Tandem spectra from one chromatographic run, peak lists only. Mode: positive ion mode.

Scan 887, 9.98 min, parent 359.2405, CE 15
SMALL, below 5% | 122.9186 / 158.9632 / 207.0362 / 267.0321 / 320.1799 / 355.9077
MEDIUM, 5-25% | 136.0773 / 204.1501 / 231.0658
LARGE, above 25% of base peak | 359.2413

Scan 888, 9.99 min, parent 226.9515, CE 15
LARGE, above 25% of base peak | 123.0819 / 135.0898 / 148.0870 / 160.0508 / 166.0943 / 166.1423 / 195.2129 / 207.0331 / 210.1296 / 225.1296

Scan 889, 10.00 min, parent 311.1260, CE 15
LARGE, above 25% of base peak | 137.1077 / 180.0854 / 184.8922 / 187.0871 / 189.0511 / 210.1244 / 218.9323 / 240.1384 / 242.1373 / 255.1711

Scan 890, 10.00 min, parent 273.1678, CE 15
MEDIUM, 5-25% | 126.8270 / 138.0909 / 147.1044 / 148.0869 / 176.1431 / 201.0872
LARGE, above 25% of base peak | 203.9814 / 231.1374 / 273.1646 / 273.1697

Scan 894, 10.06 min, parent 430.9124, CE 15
MEDIUM, 5-25% | 133.9823
LARGE, above 25% of base peak | 126.9738 / 158.9670 / 311.2923 / 313.3049 / 334.1938 / 373.0386 / 391.1383 / 429.3228

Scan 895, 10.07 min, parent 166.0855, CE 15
LARGE, above 25% of base peak | 121.0849 / 124.0852 / 125.1100 / 143.0844 / 150.0256 / 150.0463 / 150.1143 / 152.0600 / 153.0690 / 166.0846

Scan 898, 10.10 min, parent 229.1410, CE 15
LARGE, above 25% of base peak | 113.1142 / 127.9013 / 129.0034 / 131.8978 / 148.0842 / 149.0855 / 188.9863 / 207.1400 / 213.2064 / 223.9964

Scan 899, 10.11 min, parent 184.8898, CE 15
LARGE, above 25% of base peak | 127.1023 / 131.0514 / 145.0912 / 148.0893 / 153.0455 / 156.0821 / 159.0926

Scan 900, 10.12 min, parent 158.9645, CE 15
MEDIUM, 5-25% | 143.0690
LARGE, above 25% of base peak | 115.0577 / 131.0613 / 140.0473 / 143.0737 / 144.0729 / 145.0789 / 147.8285

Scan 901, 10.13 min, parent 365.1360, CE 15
MEDIUM, 5-25% | 138.9835 / 251.1557 / 301.2146 / 360.9342
LARGE, above 25% of base peak | 149.0605 / 161.0182 / 175.9701 / 279.2916 / 340.9170 / 360.7695

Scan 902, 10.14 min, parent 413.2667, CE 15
LARGE, above 25% of base peak | 164.9205 / 195.0089 / 260.8652 / 284.1392 / 297.1714 / 310.8842 / 315.7358 / 322.8775 / 390.1507 / 413.2621

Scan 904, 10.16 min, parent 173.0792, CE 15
LARGE, above 25% of base peak | 105.0456 / 113.8806 / 114.1479 / 118.0628 / 135.0684 / 144.8724 / 144.9492 / 157.8647 / 168.1843 / 171.0887

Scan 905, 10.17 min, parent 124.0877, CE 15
LARGE, above 25% of base peak | 106.0674 / 119.1311 / 124.0887

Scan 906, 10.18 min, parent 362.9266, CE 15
LARGE, above 25% of base peak | 151.1518 / 157.0678 / 158.9632 / 224.0289 / 227.1096 / 273.9479 / 305.2101 / 318.1580 / 336.0547 / 359.2525

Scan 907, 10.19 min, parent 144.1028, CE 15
LARGE, above 25% of base peak | 105.9537 / 133.0651 / 144.1028

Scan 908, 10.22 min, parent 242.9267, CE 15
MEDIUM, 5-25% | 146.1004 / 151.0402 / 173.1194 / 197.1169 / 227.1310 / 230.1510
LARGE, above 25% of base peak | 124.0877 / 131.0862 / 162.1040 / 176.1325

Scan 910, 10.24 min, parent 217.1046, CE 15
LARGE, above 25% of base peak | 104.0312 / 115.0696 / 125.8968 / 138.9089 / 144.0821 / 154.8981 / 167.8102 / 172.9258 / 182.1879 / 192.2468

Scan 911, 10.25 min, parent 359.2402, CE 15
SMALL, below 5% | 242.9102 / 244.8178 / 275.2773 / 311.2426
MEDIUM, 5-25% | 190.8446 / 224.0325 / 276.0912 / 324.9144 / 351.0930
LARGE, above 25% of base peak | 359.2402

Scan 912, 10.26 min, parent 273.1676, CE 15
MEDIUM, 5-25% | 140.8695 / 176.1470 / 179.0871 / 210.1035 / 259.1102
LARGE, above 25% of base peak | 181.0833 / 273.1652

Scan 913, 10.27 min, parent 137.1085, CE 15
LARGE, above 25% of base peak | 105.0583 / 121.0890 / 122.0812

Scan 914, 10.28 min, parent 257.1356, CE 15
LARGE, above 25% of base peak | 103.8662 / 143.0739 / 152.0734 / 161.1100 / 173.0847 / 180.0617 / 196.1158 / 199.1354 / 201.1398 / 217.0940

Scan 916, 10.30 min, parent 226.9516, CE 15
LARGE, above 25% of base peak | 106.0849 / 125.9703 / 157.0755 / 157.8958 / 159.1099 / 185.8523 / 197.8785 / 199.8232 / 220.1041 / 221.9631

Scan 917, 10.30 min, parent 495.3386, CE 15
MEDIUM, 5-25% | 120.8470 / 158.9663 / 160.9697 / 253.8709 / 316.9314 / 395.1743 / 413.9392 / 442.7810 / 479.9167
LARGE, above 25% of base peak | 495.3366

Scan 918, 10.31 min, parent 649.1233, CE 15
LARGE, above 25% of base peak | 106.9515 / 185.0873 / 279.7584 / 294.0386 / 366.1797 / 409.2527 / 453.3845 / 503.7233 / 542.6934 / 639.8912

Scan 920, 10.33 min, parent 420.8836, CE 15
LARGE, above 25% of base peak | 158.9660 / 192.1369 / 293.1140 / 321.1434 / 352.1146

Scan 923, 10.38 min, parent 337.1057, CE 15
LARGE, above 25% of base peak | 202.8133 / 210.9977 / 259.7714 / 278.1091 / 318.1120

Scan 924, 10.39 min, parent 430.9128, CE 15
MEDIUM, 5-25% | 185.8870 / 228.9844 / 250.8768 / 363.7618 / 366.1343
LARGE, above 25% of base peak | 120.0936 / 158.9648

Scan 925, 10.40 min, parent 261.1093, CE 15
LARGE, above 25% of base peak | 124.1004 / 146.0845 / 147.1044 / 156.0520 / 170.1116 / 185.0458 / 206.0860 / 209.1107 / 216.1709

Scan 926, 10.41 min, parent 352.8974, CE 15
LARGE, above 25% of base peak | 100.1076 / 146.0723 / 159.0556 / 174.0661 / 210.0282 / 274.1411 / 313.2117

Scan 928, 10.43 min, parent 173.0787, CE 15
LARGE, above 25% of base peak | 115.1079 / 117.8508 / 119.0615 / 123.9709 / 134.8722 / 147.0895 / 150.1337 / 159.0905 / 159.1197 / 168.0884

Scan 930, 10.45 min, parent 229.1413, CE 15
LARGE, above 25% of base peak | 118.0660 / 118.0854 / 131.0603 / 136.0755 / 140.0498 / 149.1055 / 174.1286 / 181.2063 / 188.1085 / 197.0824

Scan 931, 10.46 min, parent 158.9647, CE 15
LARGE, above 25% of base peak | 104.0489 / 131.0859 / 145.0751 / 146.0999

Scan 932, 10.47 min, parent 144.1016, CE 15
LARGE, above 25% of base peak | 106.0651 / 107.0577 / 142.0693 / 144.1004

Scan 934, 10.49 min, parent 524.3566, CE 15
MEDIUM, 5-25% | 160.0112 / 184.8879 / 332.3269 / 358.1882 / 368.7813 / 412.1753 / 427.6598 / 434.9474 / 504.5250
LARGE, above 25% of base peak | 524.3577

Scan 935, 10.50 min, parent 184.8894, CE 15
LARGE, above 25% of base peak | 103.0526 / 112.0617 / 130.0656 / 144.0839 / 147.0898 / 147.0962 / 159.0911 / 167.9680 / 172.0894

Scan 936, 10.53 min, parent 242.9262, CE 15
LARGE, above 25% of base peak | 124.0851 / 131.0704 / 133.0777 / 146.0887 / 162.1007 / 162.1053 / 176.1062 / 177.1136 / 184.0852 / 201.1042

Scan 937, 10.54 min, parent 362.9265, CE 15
LARGE, above 25% of base peak | 185.0390 / 224.1382 / 226.9565 / 304.2304 / 312.6825 / 324.9851

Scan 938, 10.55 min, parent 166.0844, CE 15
LARGE, above 25% of base peak | 110.0727 / 124.0214 / 150.0246 / 152.0626 / 153.0704

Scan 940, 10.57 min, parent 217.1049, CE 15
LARGE, above 25% of base peak | 125.1415 / 128.9879 / 131.0232 / 139.0763 / 156.0311 / 176.1179 / 179.0117 / 185.2286 / 207.9144 / 217.1041

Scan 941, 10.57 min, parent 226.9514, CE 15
LARGE, above 25% of base peak | 108.0551 / 113.0724 / 120.0816 / 134.0994 / 146.0749 / 148.0870 / 189.1381 / 199.1328 / 201.1392 / 211.0969

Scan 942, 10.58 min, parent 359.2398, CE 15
SMALL, below 5% | 110.9631 / 145.9382 / 273.0469 / 316.0529 / 353.9352
MEDIUM, 5-25% | 154.0382 / 158.9625 / 186.1027 / 352.8327
LARGE, above 25% of base peak | 359.2398

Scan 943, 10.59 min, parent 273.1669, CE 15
LARGE, above 25% of base peak | 135.1048 / 151.0419 / 176.1411 / 182.0964 / 197.1351 / 202.1149 / 244.2088 / 253.7715 / 261.1458 / 273.1670

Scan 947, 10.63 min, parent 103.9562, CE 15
LARGE, above 25% of base peak | 104.1292

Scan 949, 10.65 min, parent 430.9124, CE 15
MEDIUM, 5-25% | 158.0260 / 420.3561
LARGE, above 25% of base peak | 158.9667 / 159.1782 / 169.9285 / 170.0318 / 321.2329 / 328.3475 / 393.2937 / 393.3077

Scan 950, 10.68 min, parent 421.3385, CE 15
LARGE, above 25% of base peak | 226.9500 / 238.9156 / 285.1031 / 289.0594 / 289.1378 / 319.3177 / 342.2728 / 355.1505 / 361.1689

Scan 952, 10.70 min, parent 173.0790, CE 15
LARGE, above 25% of base peak | 103.0371 / 107.1437 / 132.0814 / 142.0598 / 142.1343 / 144.0800 / 148.9664 / 157.0733 / 162.1174 / 164.8015

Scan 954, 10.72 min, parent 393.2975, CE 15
LARGE, above 25% of base peak | 150.0293 / 184.8904 / 195.9693 / 207.0394 / 213.1149 / 214.0573 / 281.2024 / 329.2426 / 347.0395 / 393.2953

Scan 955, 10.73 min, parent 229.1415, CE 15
LARGE, above 25% of base peak | 107.0604 / 131.9908 / 145.0781 / 148.0914 / 149.0805 / 171.0686 / 174.0416 / 174.1309 / 197.0941 / 229.1388

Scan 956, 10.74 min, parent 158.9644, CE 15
LARGE, above 25% of base peak | 122.0740 / 140.0484 / 143.0721 / 143.0757 / 145.0765 / 156.0196

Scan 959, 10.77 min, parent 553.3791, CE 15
MEDIUM, 5-25% | 177.0185 / 181.1779 / 324.6855 / 350.1660 / 371.0117 / 397.1283 / 482.4516 / 488.5743 / 492.4972
LARGE, above 25% of base peak | 553.3766

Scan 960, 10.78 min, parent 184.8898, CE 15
LARGE, above 25% of base peak | 117.0587 / 130.0669 / 144.0920 / 154.9610 / 167.1034 / 169.0907 / 171.1017 / 179.0654

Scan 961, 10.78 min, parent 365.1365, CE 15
LARGE, above 25% of base peak | 150.0909 / 233.0319 / 268.9104 / 301.1145 / 325.2093 / 325.8651 / 329.0031 / 347.1643 / 349.0421 / 365.1352

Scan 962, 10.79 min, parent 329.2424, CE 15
LARGE, above 25% of base peak | 141.0291 / 148.9684 / 200.9215 / 201.9129 / 210.0120 / 261.1306 / 282.8520 / 288.1928

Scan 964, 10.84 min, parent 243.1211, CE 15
LARGE, above 25% of base peak | 109.0415 / 124.0877 / 129.1044 / 132.0833 / 136.0897 / 159.0541 / 162.1005 / 211.1156 / 213.8333 / 226.1570

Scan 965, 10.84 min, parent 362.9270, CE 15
LARGE, above 25% of base peak | 148.0839 / 151.1261 / 161.0205 / 241.1418 / 306.2043 / 326.0549 / 329.1287

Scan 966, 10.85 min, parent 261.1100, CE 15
LARGE, above 25% of base peak | 110.0849 / 117.0710 / 150.1015 / 161.1053 / 190.1615 / 202.1600 / 203.1528 / 204.1786 / 219.1240 / 261.1089

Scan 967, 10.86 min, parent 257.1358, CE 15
LARGE, above 25% of base peak | 120.9646 / 132.1064 / 132.9892 / 144.0800 / 171.1009 / 173.1057 / 217.1411 / 218.1638 / 241.1091 / 257.1368

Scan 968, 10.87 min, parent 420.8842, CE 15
LARGE, above 25% of base peak | 222.9104 / 224.0281 / 355.1505 / 409.0316 / 409.1066

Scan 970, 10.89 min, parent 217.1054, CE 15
LARGE, above 25% of base peak | 110.9572 / 116.9043 / 118.9919 / 148.0861 / 150.0364 / 151.8884 / 162.1324 / 166.0534 / 175.1234 / 217.1079

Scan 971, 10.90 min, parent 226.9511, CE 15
LARGE, above 25% of base peak | 132.0647 / 134.0719 / 146.0909 / 169.0884 / 169.1449 / 178.0644 / 187.0968 / 210.8777 / 212.0664 / 222.8757

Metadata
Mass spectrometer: Waters SYNAPT G2-S
